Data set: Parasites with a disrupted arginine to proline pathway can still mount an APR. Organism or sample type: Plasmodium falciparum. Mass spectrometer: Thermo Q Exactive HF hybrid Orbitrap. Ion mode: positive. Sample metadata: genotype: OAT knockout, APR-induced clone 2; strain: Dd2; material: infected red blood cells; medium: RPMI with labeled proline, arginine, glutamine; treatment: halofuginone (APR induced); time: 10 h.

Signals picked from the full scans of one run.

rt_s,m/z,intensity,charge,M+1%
552,216.085,9.2e5,-,-
552,214.093,4.1e5,1,21
553,143.997,1.1e6,-,-
553,118.065,5.8e5,-,-
554,182.985,1.7e6,1,7
554,247.166,1.4e6,-,-
554,144.982,1.1e6,-,-
554,102.128,9.6e5,-,-
554,172.133,6.6e5,-,-
554,195.088,5.2e5,-,-
554,159.969,3.3e5,-,-
554,196.170,3.1e6,1,13
554,74.096,3.1e6,-,-
554,100.076,3.0e6,-,-
554,84.960,2.8e6,-,-
554,158.027,1.4e6,-,-
555,141.000,5.3e5,-,-
555,199.189,5.0e5,-,-
555,100.076,2.8e6,-,-
555,84.960,2.6e6,-,-
555,187.225,1.4e6,-,-
556,100.076,2.8e6,-,-
556,194.115,5.7e5,-,-
556,124.087,8.9e5,-,-
556,130.159,7.9e5,-,-
556,172.133,7.2e5,-,-
557,141.959,1.4e6,-,-
557,182.985,1.4e6,-,-
557,124.087,7.8e5,-,-
557,184.986,6.0e5,-,-
557,158.027,1.6e6,-,-
557,141.000,6.2e5,-,-
557,130.159,6.1e5,-,-
557,100.076,2.7e6,-,-
557,84.960,2.3e6,-,-
558,197.173,3.8e5,-,-
559,157.170,1.4e6,-,-
559,144.982,8.4e5,-,-
559,102.128,8.2e5,-,-
559,182.985,1.0e6,-,-
559,141.959,9.6e5,-,-
559,184.986,5.1e5,-,-
559,124.087,7.7e5,-,-
559,118.065,5.2e5,-,-
559,144.982,8.4e5,-,-
559,102.128,8.4e5,-,-
559,146.980,3.9e5,-,-
559,140.068,3.3e5,1,7
560,157.170,1.7e6,1,10
560,175.119,1.1e6,1,20
560,118.065,5.0e5,-,-
561,157.170,1.7e6,1,10
561,102.128,9.0e5,-,-
561,143.997,8.7e5,-,-
561,144.982,8.6e5,-,-
561,130.159,7.1e5,-,-
561,194.115,6.2e5,-,-
561,100.076,2.9e6,-,-
561,158.027,1.5e6,-,-
561,118.065,5.3e5,-,-
561,216.085,9.4e5,-,-
561,141.000,5.5e5,-,-
562,152.947,4.3e5,-,-
562,167.013,3.1e6,-,-
562,178.116,3.2e5,-,-
562,102.128,9.0e5,-,-
562,294.198,7.5e5,1,10
562,199.101,5.9e5,1,6
562,141.000,5.9e5,-,-
563,247.166,1.2e6,-,-
563,172.133,7.5e5,-,-
563,664.116,5.9e5,1,24
563,142.026,3.2e5,-,-
563,158.027,1.3e6,-,-
563,100.076,2.7e6,-,-
563,178.123,1.6e6,1,9
563,102.128,9.2e5,-,-
563,124.087,8.4e5,-,-
563,195.088,5.1e5,-,-
563,197.173,4.1e5,-,-
563,194.154,3.3e5,-,-
564,74.096,2.5e6,-,-
564,100.076,3.1e6,-,-
564,84.960,2.0e6,-,-
564,320.213,3.3e5,1,14
564,187.225,1.5e6,-,-
564,158.027,1.2e6,-,-
564,124.087,8.8e5,-,-
564,144.982,8.5e5,-,-
564,152.947,3.9e5,-,-
565,141.959,2.2e6,-,-
565,182.985,2.1e6,-,-
565,184.986,7.5e5,-,-
565,159.969,3.6e5,-,-
565,523.854,3.4e5,-,-
565,84.960,1.8e6,-,-
565,216.085,1.1e6,-,-
565,144.982,8.3e5,-,-
565,130.159,8.3e5,-,-
565,141.000,5.8e5,-,-
565,118.065,5.5e5,-,-
565,145.105,4.0e5,-,-
566,100.076,2.9e6,-,-
566,194.115,6.7e5,-,-
566,144.982,9.0e5,-,-
566,124.087,7.9e5,-,-
566,172.133,7.5e5,-,-
567,141.959,2.3e6,-,-
567,182.985,2.0e6,-,-
567,159.969,4.2e5,-,-
567,118.071,3.8e5,-,-
567,523.855,3.3e5,1,36
567,118.086,2.6e6,-,-
568,141.000,6.6e5,-,-
568,135.098,3.0e6,-,-
568,133.097,1.9e6,-,-
568,84.960,1.6e6,-,-
568,118.065,5.8e5,-,-
568,124.087,7.9e5,-,-
568,194.115,5.1e5,-,-
569,116.071,2.0e6,-,-
569,84.960,1.6e6,-,-
569,102.128,8.9e5,-,-
569,157.079,3.3e5,-,-
569,175.119,3.0e6,-,-
569,247.166,1.1e6,-,-
569,143.997,5.9e5,-,-
570,116.071,2.9e6,1,16
570,117.087,1.4e6,1,4
570,115.087,8.7e5,-,-
570,197.173,4.0e5,-,-
570,141.000,5.9e5,-,-
570,102.128,8.1e5,-,-
570,157.079,4.1e5,1,7
571,156.077,6.4e5,-,-
571,144.982,8.6e5,-,-
571,146.980,3.7e5,-,-
571,100.076,3.0e6,-,-
571,172.133,7.3e5,-,-
571,141.000,5.9e5,-,-
571,118.065,5.7e5,-,-
571,72.081,2.4e6,-,-
571,124.087,7.9e5,-,-
572,90.104,4.2e5,-,-
572,100.076,2.7e6,-,-
572,187.225,1.3e6,-,-
572,182.985,5.3e5,-,-
573,74.096,2.9e6,-,-
573,89.107,2.8e6,-,-
573,102.128,8.7e5,-,-
573,141.959,1.5e6,-,-
573,182.985,1.4e6,-,-
573,184.986,5.0e5,-,-
573,73.084,3.9e5,-,-
574,100.076,2.8e6,-,-
574,131.090,3.8e5,-,-
574,118.086,2.6e6,-,-
574,167.013,1.9e6,-,-
574,189.135,9.2e5,-,-
575,144.982,7.0e5,-,-
575,141.000,7.0e5,-,-
575,73.084,4.3e5,-,-
575,116.071,2.6e6,-,-
575,73.078,1.3e6,-,-
575,156.077,4.9e5,-,-
575,191.077,4.8e5,-,-
575,158.027,1.9e6,-,-
575,216.085,1.3e6,-,-
576,84.081,3.0e6,-,-
576,187.225,1.2e6,-,-
576,175.119,2.0e6,1,14
576,117.087,1.3e6,-,-
576,279.093,1.3e6,-,-
576,129.102,1.1e6,1,6
576,189.135,8.4e5,1,9
576,172.133,7.1e5,-,-
576,118.086,2.7e6,-,-
576,73.078,1.3e6,1,5
576,102.128,8.6e5,-,-
576,231.065,5.5e5,1,8
576,156.077,4.9e5,-,-
576,116.071,2.4e6,-,-
576,90.104,1.3e6,1,5
577,100.076,2.8e6,-,-
577,191.077,8.2e5,1,6
577,167.013,1.8e6,-,-
577,73.078,1.2e6,-,-
577,129.102,8.3e5,-,-
578,90.104,1.1e6,-,-
578,144.982,7.0e5,-,-
578,130.159,6.5e5,-,-
578,175.119,1.4e6,-,-
578,141.000,5.5e5,-,-
578,144.982,7.1e5,-,-
579,118.071,2.5e6,-,-
579,167.013,1.7e6,-,-
579,124.087,7.7e5,-,-
579,172.133,7.1e5,-,-
579,131.090,5.9e5,-,-
580,130.159,6.8e5,-,-
